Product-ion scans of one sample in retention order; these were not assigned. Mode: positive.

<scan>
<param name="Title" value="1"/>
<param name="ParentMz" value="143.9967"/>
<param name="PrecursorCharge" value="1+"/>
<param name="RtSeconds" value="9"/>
<msms>
<peak m_z="79.018" intensity="11"/>
<peak m_z="84.960" intensity="100"/>
<peak m_z="88.023" intensity="6"/>
<peak m_z="97.008" intensity="11"/>
<peak m_z="102.013" intensity="4"/>
<peak m_z="102.970" intensity="21"/>
<peak m_z="120.023" intensity="35"/>
<peak m_z="120.981" intensity="7"/>
<peak m_z="121.966" intensity="5"/>
<peak m_z="122.019" intensity="58"/>
</msms>
</scan>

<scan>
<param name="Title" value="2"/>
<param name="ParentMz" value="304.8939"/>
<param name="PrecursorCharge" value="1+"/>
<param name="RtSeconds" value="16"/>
<msms>
<peak m_z="80.948" intensity="13"/>
<peak m_z="90.977" intensity="37"/>
<peak m_z="106.950" intensity="5"/>
<peak m_z="142.948" intensity="12"/>
<peak m_z="186.912" intensity="100"/>
<peak m_z="204.922" intensity="34"/>
<peak m_z="244.870" intensity="28"/>
<peak m_z="245.063" intensity="33"/>
<peak m_z="246.868" intensity="25"/>
<peak m_z="286.991" intensity="16"/>
</msms>
</scan>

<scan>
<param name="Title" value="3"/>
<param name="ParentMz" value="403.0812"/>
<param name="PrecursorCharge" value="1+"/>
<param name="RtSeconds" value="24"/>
<msms>
<peak m_z="62.982" intensity="21"/>
<peak m_z="80.948" intensity="17"/>
<peak m_z="96.922" intensity="19"/>
<peak m_z="104.992" intensity="43"/>
<peak m_z="120.987" intensity="54"/>
<peak m_z="135.003" intensity="26"/>
<peak m_z="164.931" intensity="35"/>
<peak m_z="177.013" intensity="72"/>
<peak m_z="305.084" intensity="20"/>
<peak m_z="403.081" intensity="100"/>
</msms>
</scan>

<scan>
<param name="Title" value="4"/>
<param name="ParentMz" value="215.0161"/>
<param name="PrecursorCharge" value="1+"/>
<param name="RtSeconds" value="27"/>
<msms>
<peak m_z="62.982" intensity="73"/>
<peak m_z="80.948" intensity="1"/>
<peak m_z="96.922" intensity="2"/>
<peak m_z="152.990" intensity="2"/>
<peak m_z="169.011" intensity="2"/>
<peak m_z="171.001" intensity="2"/>
<peak m_z="174.998" intensity="7"/>
<peak m_z="196.979" intensity="1"/>
<peak m_z="197.005" intensity="1"/>
<peak m_z="215.016" intensity="100"/>
</msms>
</scan>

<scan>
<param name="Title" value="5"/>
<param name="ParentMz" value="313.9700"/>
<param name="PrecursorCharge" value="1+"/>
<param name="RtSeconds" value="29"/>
<msms>
<peak m_z="62.982" intensity="18"/>
<peak m_z="80.948" intensity="64"/>
<peak m_z="82.945" intensity="18"/>
<peak m_z="174.014" intensity="8"/>
<peak m_z="195.996" intensity="50"/>
<peak m_z="198.862" intensity="4"/>
<peak m_z="214.006" intensity="21"/>
<peak m_z="238.006" intensity="5"/>
<peak m_z="256.017" intensity="100"/>
<peak m_z="257.020" intensity="4"/>
</msms>
</scan>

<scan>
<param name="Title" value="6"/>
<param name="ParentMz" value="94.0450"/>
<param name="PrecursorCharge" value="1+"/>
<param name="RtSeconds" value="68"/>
<msms>
<peak m_z="53.039" intensity="2"/>
<peak m_z="56.965" intensity="5"/>
<peak m_z="58.998" intensity="2"/>
<peak m_z="60.022" intensity="1"/>
<peak m_z="62.024" intensity="3"/>
<peak m_z="67.055" intensity="3"/>
<peak m_z="71.029" intensity="100"/>
<peak m_z="72.028" intensity="8"/>
<peak m_z="80.035" intensity="30"/>
</msms>
</scan>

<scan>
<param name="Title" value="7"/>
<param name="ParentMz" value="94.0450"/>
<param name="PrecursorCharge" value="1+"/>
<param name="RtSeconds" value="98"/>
<msms>
<peak m_z="53.039" intensity="2"/>
<peak m_z="56.965" intensity="5"/>
<peak m_z="62.024" intensity="6"/>
<peak m_z="64.955" intensity="2"/>
<peak m_z="67.054" intensity="1"/>
<peak m_z="71.029" intensity="100"/>
<peak m_z="72.028" intensity="7"/>
<peak m_z="80.034" intensity="25"/>
<peak m_z="82.014" intensity="1"/>
</msms>
</scan>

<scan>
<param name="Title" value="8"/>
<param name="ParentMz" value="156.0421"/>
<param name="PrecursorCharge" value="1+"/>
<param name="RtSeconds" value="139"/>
<msms>
<peak m_z="72.937" intensity="71"/>
<peak m_z="73.938" intensity="8"/>
<peak m_z="90.948" intensity="20"/>
<peak m_z="113.964" intensity="100"/>
<peak m_z="114.966" intensity="17"/>
<peak m_z="115.964" intensity="21"/>
<peak m_z="131.974" intensity="43"/>
<peak m_z="132.976" intensity="10"/>
<peak m_z="133.974" intensity="6"/>
<peak m_z="156.042" intensity="8"/>
</msms>
</scan>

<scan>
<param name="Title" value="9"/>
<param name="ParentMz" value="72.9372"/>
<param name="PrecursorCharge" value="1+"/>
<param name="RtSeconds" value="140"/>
<msms>
<peak m_z="53.039" intensity="2"/>
<peak m_z="55.055" intensity="100"/>
<peak m_z="55.935" intensity="9"/>
<peak m_z="56.050" intensity="2"/>
<peak m_z="56.058" intensity="5"/>
<peak m_z="57.058" intensity="23"/>
<peak m_z="61.011" intensity="1"/>
<peak m_z="62.990" intensity="2"/>
<peak m_z="72.937" intensity="72"/>
</msms>
</scan>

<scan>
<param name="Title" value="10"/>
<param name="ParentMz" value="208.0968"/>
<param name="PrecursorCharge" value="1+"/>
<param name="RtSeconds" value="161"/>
<msms>
<peak m_z="84.960" intensity="100"/>
<peak m_z="91.054" intensity="4"/>
<peak m_z="102.970" intensity="16"/>
<peak m_z="119.049" intensity="5"/>
<peak m_z="120.981" intensity="6"/>
<peak m_z="125.986" intensity="16"/>
<peak m_z="136.076" intensity="54"/>
<peak m_z="143.997" intensity="37"/>
<peak m_z="149.059" intensity="14"/>
<peak m_z="184.969" intensity="20"/>
</msms>
</scan>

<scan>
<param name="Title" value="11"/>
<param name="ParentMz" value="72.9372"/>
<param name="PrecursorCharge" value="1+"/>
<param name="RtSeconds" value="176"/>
<msms>
<peak m_z="53.039" intensity="2"/>
<peak m_z="55.055" intensity="100"/>
<peak m_z="55.935" intensity="9"/>
<peak m_z="56.050" intensity="2"/>
<peak m_z="56.058" intensity="6"/>
<peak m_z="57.058" intensity="28"/>
<peak m_z="61.011" intensity="2"/>
<peak m_z="62.990" intensity="2"/>
<peak m_z="72.937" intensity="65"/>
</msms>
</scan>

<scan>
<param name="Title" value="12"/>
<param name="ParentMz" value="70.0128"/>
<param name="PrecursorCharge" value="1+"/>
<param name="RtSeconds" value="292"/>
<msms>
<peak m_z="53.039" intensity="17"/>
<peak m_z="56.965" intensity="100"/>
<peak m_z="57.982" intensity="13"/>
<peak m_z="68.050" intensity="16"/>
</msms>
</scan>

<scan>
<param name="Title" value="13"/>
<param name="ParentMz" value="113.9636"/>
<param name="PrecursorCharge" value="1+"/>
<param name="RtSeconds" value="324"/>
<msms>
<peak m_z="62.024" intensity="4"/>
<peak m_z="71.029" intensity="100"/>
<peak m_z="72.937" intensity="43"/>
<peak m_z="80.034" intensity="22"/>
<peak m_z="90.948" intensity="15"/>
<peak m_z="91.001" intensity="4"/>
<peak m_z="94.045" intensity="3"/>
<peak m_z="100.024" intensity="4"/>
<peak m_z="108.958" intensity="4"/>
<peak m_z="113.963" intensity="7"/>
</msms>
</scan>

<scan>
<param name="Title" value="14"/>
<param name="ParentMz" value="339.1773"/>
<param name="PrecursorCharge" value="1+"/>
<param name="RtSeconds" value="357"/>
<msms>
<peak m_z="107.009" intensity="7"/>
<peak m_z="288.265" intensity="7"/>
<peak m_z="299.123" intensity="11"/>
<peak m_z="339.178" intensity="100"/>
</msms>
</scan>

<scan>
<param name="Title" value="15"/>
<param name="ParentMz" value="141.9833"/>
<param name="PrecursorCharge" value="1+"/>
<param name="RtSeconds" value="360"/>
<msms>
<peak m_z="56.965" intensity="9"/>
<peak m_z="60.958" intensity="2"/>
<peak m_z="61.008" intensity="1"/>
<peak m_z="70.013" intensity="20"/>
<peak m_z="79.018" intensity="100"/>
<peak m_z="88.023" intensity="50"/>
<peak m_z="97.028" intensity="2"/>
<peak m_z="102.034" intensity="2"/>
<peak m_z="118.967" intensity="5"/>
<peak m_z="120.024" intensity="4"/>
</msms>
</scan>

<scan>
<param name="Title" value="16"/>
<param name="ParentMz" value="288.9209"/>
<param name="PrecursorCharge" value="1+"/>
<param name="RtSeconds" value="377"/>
<msms>
<peak m_z="52.990" intensity="5"/>
<peak m_z="84.960" intensity="18"/>
<peak m_z="90.977" intensity="100"/>
<peak m_z="220.935" intensity="26"/>
<peak m_z="224.897" intensity="16"/>
<peak m_z="242.906" intensity="63"/>
</msms>
</scan>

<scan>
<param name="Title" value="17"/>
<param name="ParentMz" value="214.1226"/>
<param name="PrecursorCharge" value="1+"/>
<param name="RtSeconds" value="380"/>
<msms>
<peak m_z="84.960" intensity="3"/>
<peak m_z="88.076" intensity="3"/>
<peak m_z="90.903" intensity="9"/>
<peak m_z="131.930" intensity="40"/>
<peak m_z="141.000" intensity="16"/>
<peak m_z="149.940" intensity="100"/>
<peak m_z="158.027" intensity="8"/>
<peak m_z="167.950" intensity="3"/>
<peak m_z="172.956" intensity="14"/>
<peak m_z="214.122" intensity="29"/>
</msms>
</scan>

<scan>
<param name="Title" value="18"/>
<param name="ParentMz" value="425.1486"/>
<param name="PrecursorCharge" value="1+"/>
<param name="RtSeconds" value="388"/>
<msms>
<peak m_z="79.097" intensity="3"/>
<peak m_z="82.945" intensity="3"/>
<peak m_z="84.938" intensity="3"/>
<peak m_z="186.924" intensity="4"/>
<peak m_z="204.934" intensity="24"/>
<peak m_z="222.944" intensity="15"/>
<peak m_z="425.148" intensity="100"/>
</msms>
</scan>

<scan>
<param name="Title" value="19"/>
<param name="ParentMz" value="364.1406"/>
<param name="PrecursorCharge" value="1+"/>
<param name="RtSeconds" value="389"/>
<msms>
<peak m_z="124.952" intensity="100"/>
<peak m_z="142.963" intensity="44"/>
<peak m_z="165.979" intensity="4"/>
<peak m_z="206.929" intensity="5"/>
<peak m_z="215.273" intensity="3"/>
<peak m_z="281.104" intensity="21"/>
<peak m_z="321.335" intensity="3"/>
<peak m_z="323.116" intensity="5"/>
<peak m_z="324.157" intensity="5"/>
<peak m_z="341.124" intensity="14"/>
</msms>
</scan>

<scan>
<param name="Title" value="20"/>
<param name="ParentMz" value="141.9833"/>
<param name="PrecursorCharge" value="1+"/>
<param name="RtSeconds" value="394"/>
<msms>
<peak m_z="56.965" intensity="9"/>
<peak m_z="60.958" intensity="2"/>
<peak m_z="61.008" intensity="1"/>
<peak m_z="70.013" intensity="20"/>
<peak m_z="79.018" intensity="100"/>
<peak m_z="88.023" intensity="47"/>
<peak m_z="97.028" intensity="2"/>
<peak m_z="102.034" intensity="2"/>
<peak m_z="118.967" intensity="6"/>
<peak m_z="120.024" intensity="2"/>
</msms>
</scan>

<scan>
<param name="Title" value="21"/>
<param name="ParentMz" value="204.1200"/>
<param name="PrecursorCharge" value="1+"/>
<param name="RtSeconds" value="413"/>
<msms>
<peak m_z="72.937" intensity="6"/>
<peak m_z="84.959" intensity="2"/>
<peak m_z="113.964" intensity="100"/>
<peak m_z="122.071" intensity="2"/>
<peak m_z="131.974" intensity="48"/>
<peak m_z="154.990" intensity="15"/>
<peak m_z="163.050" intensity="4"/>
<peak m_z="163.086" intensity="2"/>
<peak m_z="163.098" intensity="7"/>
<peak m_z="187.098" intensity="3"/>
</msms>
</scan>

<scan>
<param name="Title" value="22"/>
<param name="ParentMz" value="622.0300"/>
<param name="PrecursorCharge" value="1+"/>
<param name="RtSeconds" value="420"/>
<msms>
<peak m_z="125.991" intensity="27"/>
<peak m_z="204.974" intensity="16"/>
<peak m_z="245.936" intensity="12"/>
<peak m_z="247.933" intensity="13"/>
<peak m_z="274.932" intensity="12"/>
<peak m_z="287.947" intensity="12"/>
<peak m_z="289.943" intensity="14"/>
<peak m_z="331.955" intensity="15"/>
<peak m_z="540.006" intensity="17"/>
<peak m_z="622.029" intensity="100"/>
</msms>
</scan>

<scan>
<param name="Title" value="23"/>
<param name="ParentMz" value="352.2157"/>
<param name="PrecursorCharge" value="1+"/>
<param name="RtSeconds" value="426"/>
<msms>
<peak m_z="83.016" intensity="2"/>
<peak m_z="270.243" intensity="3"/>
<peak m_z="293.178" intensity="24"/>
<peak m_z="311.156" intensity="4"/>
<peak m_z="311.189" intensity="100"/>
<peak m_z="312.193" intensity="9"/>
<peak m_z="329.200" intensity="65"/>
<peak m_z="334.206" intensity="7"/>
<peak m_z="347.211" intensity="12"/>
<peak m_z="352.216" intensity="3"/>
</msms>
</scan>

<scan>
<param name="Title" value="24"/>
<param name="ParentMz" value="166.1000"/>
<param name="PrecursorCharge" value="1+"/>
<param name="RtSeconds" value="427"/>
<msms>
<peak m_z="84.960" intensity="100"/>
<peak m_z="102.970" intensity="19"/>
<peak m_z="120.981" intensity="7"/>
<peak m_z="124.087" intensity="9"/>
<peak m_z="125.082" intensity="3"/>
<peak m_z="125.986" intensity="5"/>
<peak m_z="142.967" intensity="12"/>
<peak m_z="143.997" intensity="7"/>
<peak m_z="148.087" intensity="2"/>
<peak m_z="166.097" intensity="6"/>
</msms>
</scan>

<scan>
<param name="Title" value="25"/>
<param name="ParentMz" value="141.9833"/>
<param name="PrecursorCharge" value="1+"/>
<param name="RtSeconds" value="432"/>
<msms>
<peak m_z="56.965" intensity="9"/>
<peak m_z="59.931" intensity="2"/>
<peak m_z="60.958" intensity="1"/>
<peak m_z="61.008" intensity="2"/>
<peak m_z="70.013" intensity="20"/>
<peak m_z="79.018" intensity="100"/>
<peak m_z="88.023" intensity="45"/>
<peak m_z="97.028" intensity="2"/>
<peak m_z="102.034" intensity="2"/>
<peak m_z="118.967" intensity="10"/>
</msms>
</scan>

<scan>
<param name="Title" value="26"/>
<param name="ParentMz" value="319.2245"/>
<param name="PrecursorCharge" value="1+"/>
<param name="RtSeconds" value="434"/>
<msms>
<peak m_z="58.992" intensity="5"/>
<peak m_z="80.948" intensity="13"/>
<peak m_z="149.831" intensity="8"/>
<peak m_z="154.806" intensity="7"/>
<peak m_z="158.125" intensity="6"/>
<peak m_z="181.893" intensity="7"/>
<peak m_z="255.126" intensity="8"/>
<peak m_z="261.740" intensity="7"/>
<peak m_z="319.223" intensity="100"/>
</msms>
</scan>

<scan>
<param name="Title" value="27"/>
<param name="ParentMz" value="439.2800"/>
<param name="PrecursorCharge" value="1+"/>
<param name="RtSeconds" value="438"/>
<msms>
<peak m_z="151.075" intensity="8"/>
<peak m_z="163.075" intensity="36"/>
<peak m_z="179.107" intensity="15"/>
<peak m_z="207.102" intensity="100"/>
<peak m_z="208.104" intensity="9"/>
<peak m_z="349.735" intensity="7"/>
<peak m_z="353.090" intensity="7"/>
<peak m_z="357.149" intensity="31"/>
<peak m_z="367.983" intensity="7"/>
<peak m_z="439.285" intensity="12"/>
</msms>
</scan>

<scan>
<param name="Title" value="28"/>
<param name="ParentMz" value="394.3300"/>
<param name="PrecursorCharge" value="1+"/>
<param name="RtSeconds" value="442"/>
<msms>
<peak m_z="120.104" intensity="4"/>
<peak m_z="156.033" intensity="8"/>
<peak m_z="293.181" intensity="8"/>
<peak m_z="311.190" intensity="18"/>
<peak m_z="312.191" intensity="9"/>
<peak m_z="329.200" intensity="7"/>
<peak m_z="335.166" intensity="27"/>
<peak m_z="336.170" intensity="6"/>
<peak m_z="353.176" intensity="21"/>
<peak m_z="394.329" intensity="100"/>
</msms>
</scan>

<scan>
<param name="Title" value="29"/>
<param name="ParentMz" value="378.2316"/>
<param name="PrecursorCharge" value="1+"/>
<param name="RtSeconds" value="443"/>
<msms>
<peak m_z="243.090" intensity="18"/>
<peak m_z="261.100" intensity="6"/>
<peak m_z="319.194" intensity="40"/>
<peak m_z="320.198" intensity="2"/>
<peak m_z="337.204" intensity="100"/>
<peak m_z="338.208" intensity="9"/>
<peak m_z="355.215" intensity="37"/>
<peak m_z="356.219" intensity="5"/>
<peak m_z="360.223" intensity="2"/>
<peak m_z="378.232" intensity="7"/>
</msms>
</scan>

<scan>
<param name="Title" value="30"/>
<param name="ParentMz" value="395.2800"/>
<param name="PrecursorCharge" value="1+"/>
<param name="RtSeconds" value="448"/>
<msms>
<peak m_z="80.948" intensity="2"/>
<peak m_z="87.944" intensity="2"/>
<peak m_z="152.011" intensity="2"/>
<peak m_z="395.278" intensity="100"/>
</msms>
</scan>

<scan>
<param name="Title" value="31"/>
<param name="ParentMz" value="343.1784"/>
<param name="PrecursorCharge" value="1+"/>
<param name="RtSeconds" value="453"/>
<msms>
<peak m_z="84.960" intensity="6"/>
<peak m_z="159.065" intensity="5"/>
<peak m_z="184.073" intensity="8"/>
<peak m_z="197.011" intensity="6"/>
<peak m_z="279.054" intensity="4"/>
<peak m_z="283.158" intensity="13"/>
<peak m_z="297.065" intensity="20"/>
<peak m_z="301.141" intensity="100"/>
<peak m_z="302.144" intensity="55"/>
<peak m_z="343.180" intensity="4"/>
</msms>
</scan>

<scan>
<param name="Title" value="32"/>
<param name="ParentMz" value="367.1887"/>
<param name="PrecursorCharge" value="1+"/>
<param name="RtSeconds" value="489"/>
<msms>
<peak m_z="116.972" intensity="30"/>
<peak m_z="116.984" intensity="23"/>
<peak m_z="158.995" intensity="28"/>
<peak m_z="173.010" intensity="51"/>
<peak m_z="174.990" intensity="48"/>
<peak m_z="177.005" intensity="29"/>
<peak m_z="189.005" intensity="49"/>
<peak m_z="303.146" intensity="100"/>
<peak m_z="321.157" intensity="75"/>
<peak m_z="339.168" intensity="18"/>
</msms>
</scan>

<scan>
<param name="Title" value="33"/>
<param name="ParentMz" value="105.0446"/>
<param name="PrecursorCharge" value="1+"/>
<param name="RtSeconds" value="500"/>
<msms>
<peak m_z="53.039" intensity="6"/>
<peak m_z="58.066" intensity="100"/>
<peak m_z="63.908" intensity="5"/>
<peak m_z="64.019" intensity="6"/>
<peak m_z="105.045" intensity="7"/>
</msms>
</scan>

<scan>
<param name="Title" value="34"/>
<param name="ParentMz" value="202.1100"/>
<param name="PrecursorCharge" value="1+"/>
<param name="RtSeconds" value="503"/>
<msms>
<peak m_z="78.931" intensity="14"/>
<peak m_z="111.968" intensity="52"/>
<peak m_z="119.957" intensity="100"/>
<peak m_z="129.979" intensity="26"/>
<peak m_z="137.967" intensity="44"/>
<peak m_z="152.995" intensity="7"/>
<peak m_z="160.983" intensity="12"/>
<peak m_z="162.102" intensity="10"/>
<peak m_z="175.098" intensity="5"/>
<peak m_z="202.111" intensity="41"/>
</msms>
</scan>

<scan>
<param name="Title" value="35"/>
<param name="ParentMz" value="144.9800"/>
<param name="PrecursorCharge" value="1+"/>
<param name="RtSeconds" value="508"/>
<msms>
<peak m_z="62.929" intensity="15"/>
<peak m_z="81.014" intensity="2"/>
<peak m_z="85.040" intensity="1"/>
<peak m_z="90.020" intensity="2"/>
<peak m_z="103.955" intensity="11"/>
<peak m_z="120.965" intensity="4"/>
<peak m_z="121.966" intensity="100"/>
<peak m_z="144.982" intensity="10"/>
</msms>
</scan>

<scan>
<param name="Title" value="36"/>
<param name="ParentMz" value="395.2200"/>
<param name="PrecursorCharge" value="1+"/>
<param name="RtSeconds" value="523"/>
<msms>
<peak m_z="116.972" intensity="38"/>
<peak m_z="158.995" intensity="34"/>
<peak m_z="173.011" intensity="63"/>
<peak m_z="174.990" intensity="73"/>
<peak m_z="177.005" intensity="36"/>
<peak m_z="189.006" intensity="75"/>
<peak m_z="203.021" intensity="27"/>
<peak m_z="313.166" intensity="29"/>
<peak m_z="331.177" intensity="100"/>
<peak m_z="349.188" intensity="49"/>
</msms>
</scan>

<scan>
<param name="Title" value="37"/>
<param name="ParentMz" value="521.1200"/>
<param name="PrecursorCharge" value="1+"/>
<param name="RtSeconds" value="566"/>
<msms>
<peak m_z="91.057" intensity="12"/>
<peak m_z="149.045" intensity="6"/>
<peak m_z="167.055" intensity="14"/>
<peak m_z="223.064" intensity="76"/>
<peak m_z="224.064" intensity="6"/>
<peak m_z="225.043" intensity="60"/>
<peak m_z="227.022" intensity="10"/>
<peak m_z="281.051" intensity="12"/>
<peak m_z="299.061" intensity="100"/>
<peak m_z="300.062" intensity="15"/>
</msms>
</scan>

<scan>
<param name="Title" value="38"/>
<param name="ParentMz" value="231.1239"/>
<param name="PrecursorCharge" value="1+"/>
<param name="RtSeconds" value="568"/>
<msms>
<peak m_z="107.060" intensity="8"/>
<peak m_z="148.087" intensity="45"/>
<peak m_z="149.071" intensity="12"/>
<peak m_z="149.082" intensity="31"/>
<peak m_z="172.087" intensity="10"/>
<peak m_z="174.128" intensity="11"/>
<peak m_z="189.114" intensity="54"/>
<peak m_z="190.059" intensity="13"/>
<peak m_z="190.097" intensity="32"/>
<peak m_z="231.120" intensity="100"/>
</msms>
</scan>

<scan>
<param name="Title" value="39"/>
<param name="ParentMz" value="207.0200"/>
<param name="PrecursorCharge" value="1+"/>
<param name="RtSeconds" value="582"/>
<msms>
<peak m_z="115.964" intensity="100"/>
<peak m_z="116.973" intensity="3"/>
<peak m_z="124.087" intensity="2"/>
<peak m_z="133.975" intensity="35"/>
<peak m_z="156.991" intensity="10"/>
<peak m_z="165.113" intensity="4"/>
<peak m_z="165.991" intensity="8"/>
<peak m_z="166.097" intensity="2"/>
<peak m_z="184.001" intensity="13"/>
<peak m_z="207.017" intensity="3"/>
</msms>
</scan>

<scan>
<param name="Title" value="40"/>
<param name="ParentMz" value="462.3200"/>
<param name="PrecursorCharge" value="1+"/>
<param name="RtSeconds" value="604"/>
<msms>
<peak m_z="90.977" intensity="6"/>
<peak m_z="196.856" intensity="6"/>
<peak m_z="239.082" intensity="7"/>
<peak m_z="251.081" intensity="31"/>
<peak m_z="264.088" intensity="6"/>
<peak m_z="351.205" intensity="6"/>
<peak m_z="356.091" intensity="5"/>
<peak m_z="363.207" intensity="100"/>
<peak m_z="364.211" intensity="7"/>
<peak m_z="462.323" intensity="32"/>
</msms>
</scan>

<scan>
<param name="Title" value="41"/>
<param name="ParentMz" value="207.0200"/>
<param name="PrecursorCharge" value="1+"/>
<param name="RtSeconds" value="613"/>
<msms>
<peak m_z="115.964" intensity="100"/>
<peak m_z="116.973" intensity="3"/>
<peak m_z="133.975" intensity="37"/>
<peak m_z="148.087" intensity="3"/>
<peak m_z="156.990" intensity="10"/>
<peak m_z="165.113" intensity="6"/>
<peak m_z="165.991" intensity="8"/>
<peak m_z="166.097" intensity="3"/>
<peak m_z="184.001" intensity="14"/>
<peak m_z="207.017" intensity="3"/>
</msms>
</scan>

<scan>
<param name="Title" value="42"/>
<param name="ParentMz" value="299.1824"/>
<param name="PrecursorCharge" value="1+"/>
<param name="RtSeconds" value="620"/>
<msms>
<peak m_z="57.070" intensity="5"/>
<peak m_z="71.049" intensity="5"/>
<peak m_z="71.086" intensity="6"/>
<peak m_z="91.917" intensity="3"/>
<peak m_z="102.879" intensity="3"/>
<peak m_z="142.890" intensity="3"/>
<peak m_z="162.998" intensity="4"/>
<peak m_z="253.177" intensity="7"/>
<peak m_z="299.183" intensity="100"/>
</msms>
</scan>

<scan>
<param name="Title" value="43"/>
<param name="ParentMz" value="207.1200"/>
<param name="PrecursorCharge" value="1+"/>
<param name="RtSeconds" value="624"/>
<msms>
<peak m_z="83.061" intensity="2"/>
<peak m_z="115.964" intensity="100"/>
<peak m_z="116.973" intensity="4"/>
<peak m_z="133.975" intensity="36"/>
<peak m_z="148.087" intensity="3"/>
<peak m_z="156.991" intensity="11"/>
<peak m_z="165.114" intensity="9"/>
<peak m_z="165.991" intensity="6"/>
<peak m_z="166.098" intensity="4"/>
<peak m_z="184.001" intensity="11"/>
</msms>
</scan>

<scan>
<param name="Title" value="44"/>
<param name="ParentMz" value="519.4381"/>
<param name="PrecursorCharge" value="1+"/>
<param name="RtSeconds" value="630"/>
<msms>
<peak m_z="57.070" intensity="7"/>
<peak m_z="90.977" intensity="6"/>
<peak m_z="177.055" intensity="46"/>
<peak m_z="471.315" intensity="7"/>
<peak m_z="519.436" intensity="100"/>
</msms>
</scan>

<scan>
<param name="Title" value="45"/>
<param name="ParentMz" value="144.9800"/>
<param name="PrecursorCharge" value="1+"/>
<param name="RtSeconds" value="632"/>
<msms>
<peak m_z="62.929" intensity="17"/>
<peak m_z="103.955" intensity="12"/>
<peak m_z="121.966" intensity="100"/>
<peak m_z="122.970" intensity="1"/>
<peak m_z="144.982" intensity="13"/>
</msms>
</scan>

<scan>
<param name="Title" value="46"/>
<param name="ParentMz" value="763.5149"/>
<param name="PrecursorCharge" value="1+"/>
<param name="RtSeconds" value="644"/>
<msms>
<peak m_z="59.061" intensity="38"/>
<peak m_z="60.045" intensity="10"/>
<peak m_z="100.112" intensity="1"/>
<peak m_z="101.071" intensity="100"/>
</msms>
</scan>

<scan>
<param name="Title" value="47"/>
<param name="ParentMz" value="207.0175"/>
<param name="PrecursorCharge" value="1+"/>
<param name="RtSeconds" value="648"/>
<msms>
<peak m_z="58.066" intensity="3"/>
<peak m_z="115.964" intensity="100"/>
<peak m_z="116.972" intensity="5"/>
<peak m_z="133.974" intensity="33"/>
<peak m_z="148.087" intensity="3"/>
<peak m_z="156.991" intensity="10"/>
<peak m_z="165.114" intensity="8"/>
<peak m_z="165.991" intensity="7"/>
<peak m_z="166.098" intensity="3"/>
<peak m_z="184.001" intensity="9"/>
</msms>
</scan>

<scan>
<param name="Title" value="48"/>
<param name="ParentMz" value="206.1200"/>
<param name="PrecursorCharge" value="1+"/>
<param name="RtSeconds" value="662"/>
<msms>
<peak m_z="58.066" intensity="4"/>
<peak m_z="115.964" intensity="100"/>
<peak m_z="116.053" intensity="3"/>
<peak m_z="124.086" intensity="3"/>
<peak m_z="133.974" intensity="35"/>
<peak m_z="156.991" intensity="11"/>
<peak m_z="165.113" intensity="7"/>
<peak m_z="165.991" intensity="6"/>
<peak m_z="184.002" intensity="14"/>
<peak m_z="206.117" intensity="9"/>
</msms>
</scan>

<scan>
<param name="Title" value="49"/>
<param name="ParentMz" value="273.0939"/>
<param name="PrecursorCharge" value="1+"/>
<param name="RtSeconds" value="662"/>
<msms>
<peak m_z="53.033" intensity="5"/>
<peak m_z="83.062" intensity="6"/>
<peak m_z="273.094" intensity="100"/>
</msms>
</scan>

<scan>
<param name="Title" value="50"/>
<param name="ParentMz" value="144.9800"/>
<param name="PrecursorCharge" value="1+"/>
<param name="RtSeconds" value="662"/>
<msms>
<peak m_z="62.929" intensity="16"/>
<peak m_z="103.955" intensity="12"/>
<peak m_z="121.966" intensity="100"/>
<peak m_z="122.970" intensity="1"/>
<peak m_z="144.982" intensity="13"/>
</msms>
</scan>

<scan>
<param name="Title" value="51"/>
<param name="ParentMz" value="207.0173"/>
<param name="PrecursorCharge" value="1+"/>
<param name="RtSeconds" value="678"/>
<msms>
<peak m_z="115.964" intensity="100"/>
<peak m_z="116.053" intensity="3"/>
<peak m_z="116.972" intensity="3"/>
<peak m_z="124.087" intensity="3"/>
<peak m_z="133.974" intensity="33"/>
<peak m_z="148.087" intensity="3"/>
<peak m_z="156.991" intensity="10"/>
<peak m_z="165.113" intensity="11"/>
<peak m_z="165.990" intensity="8"/>
<peak m_z="184.001" intensity="13"/>
</msms>
</scan>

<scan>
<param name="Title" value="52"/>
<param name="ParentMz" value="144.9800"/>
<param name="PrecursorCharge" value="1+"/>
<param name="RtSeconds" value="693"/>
<msms>
<peak m_z="62.929" intensity="17"/>
<peak m_z="103.955" intensity="11"/>
<peak m_z="120.965" intensity="1"/>
<peak m_z="121.966" intensity="100"/>
<peak m_z="122.970" intensity="1"/>
<peak m_z="144.982" intensity="13"/>
</msms>
</scan>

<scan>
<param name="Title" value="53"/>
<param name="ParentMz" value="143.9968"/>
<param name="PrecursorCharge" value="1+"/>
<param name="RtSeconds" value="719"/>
<msms>
<peak m_z="56.965" intensity="12"/>
<peak m_z="60.958" intensity="2"/>
<peak m_z="61.008" intensity="3"/>
<peak m_z="70.013" intensity="29"/>
<peak m_z="79.018" intensity="100"/>
<peak m_z="84.960" intensity="5"/>
<peak m_z="88.023" intensity="26"/>
<peak m_z="102.034" intensity="2"/>
<peak m_z="121.966" intensity="7"/>
<peak m_z="122.019" intensity="5"/>
</msms>
</scan>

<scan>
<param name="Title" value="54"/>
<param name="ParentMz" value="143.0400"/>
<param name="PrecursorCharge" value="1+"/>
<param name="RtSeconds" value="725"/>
<msms>
<peak m_z="56.965" intensity="9"/>
<peak m_z="60.958" intensity="3"/>
<peak m_z="61.008" intensity="2"/>
<peak m_z="70.013" intensity="25"/>
<peak m_z="79.018" intensity="100"/>
<peak m_z="84.960" intensity="5"/>
<peak m_z="88.023" intensity="34"/>
<peak m_z="97.008" intensity="3"/>
<peak m_z="102.034" intensity="2"/>
<peak m_z="120.024" intensity="15"/>
</msms>
</scan>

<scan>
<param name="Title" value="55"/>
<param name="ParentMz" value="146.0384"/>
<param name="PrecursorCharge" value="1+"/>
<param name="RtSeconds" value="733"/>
<msms>
<peak m_z="55.935" intensity="11"/>
<peak m_z="64.928" intensity="15"/>
<peak m_z="88.968" intensity="10"/>
<peak m_z="97.008" intensity="21"/>
<peak m_z="105.954" intensity="14"/>
<peak m_z="122.019" intensity="21"/>
<peak m_z="123.023" intensity="16"/>
<peak m_z="123.964" intensity="100"/>
<peak m_z="124.015" intensity="57"/>
<peak m_z="128.951" intensity="49"/>
</msms>
</scan>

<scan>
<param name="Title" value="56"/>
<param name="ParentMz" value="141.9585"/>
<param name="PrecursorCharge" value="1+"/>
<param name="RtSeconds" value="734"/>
<msms>
<peak m_z="60.958" intensity="5"/>
<peak m_z="70.013" intensity="5"/>
<peak m_z="72.937" intensity="6"/>
<peak m_z="79.018" intensity="32"/>
<peak m_z="88.023" intensity="17"/>
<peak m_z="97.008" intensity="16"/>
<peak m_z="102.013" intensity="8"/>
<peak m_z="113.963" intensity="6"/>
<peak m_z="118.967" intensity="16"/>
<peak m_z="120.023" intensity="100"/>
</msms>
</scan>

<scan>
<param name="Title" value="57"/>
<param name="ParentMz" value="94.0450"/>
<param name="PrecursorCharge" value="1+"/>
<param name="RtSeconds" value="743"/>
<msms>
<peak m_z="53.039" intensity="1"/>
<peak m_z="56.965" intensity="1"/>
<peak m_z="58.998" intensity="2"/>
<peak m_z="62.024" intensity="5"/>
<peak m_z="67.054" intensity="1"/>
<peak m_z="71.029" intensity="100"/>
<peak m_z="72.028" intensity="5"/>
<peak m_z="80.034" intensity="23"/>
<peak m_z="83.037" intensity="2"/>
<peak m_z="83.103" intensity="1"/>
</msms>
</scan>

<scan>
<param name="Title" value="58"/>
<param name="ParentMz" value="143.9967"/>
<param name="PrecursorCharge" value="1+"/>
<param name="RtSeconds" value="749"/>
<msms>
<peak m_z="70.013" intensity="4"/>
<peak m_z="79.018" intensity="23"/>
<peak m_z="84.960" intensity="100"/>
<peak m_z="88.023" intensity="13"/>
<peak m_z="97.008" intensity="14"/>
<peak m_z="102.970" intensity="20"/>
<peak m_z="120.023" intensity="50"/>
<peak m_z="120.981" intensity="7"/>
<peak m_z="121.966" intensity="5"/>
<peak m_z="122.019" intensity="53"/>
</msms>
</scan>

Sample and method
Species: Escherichia coli
Mass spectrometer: Q Exactive
Preparation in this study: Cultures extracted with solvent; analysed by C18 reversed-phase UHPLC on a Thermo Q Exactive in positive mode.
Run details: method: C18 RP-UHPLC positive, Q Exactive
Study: cheese cultures - Jan 2018
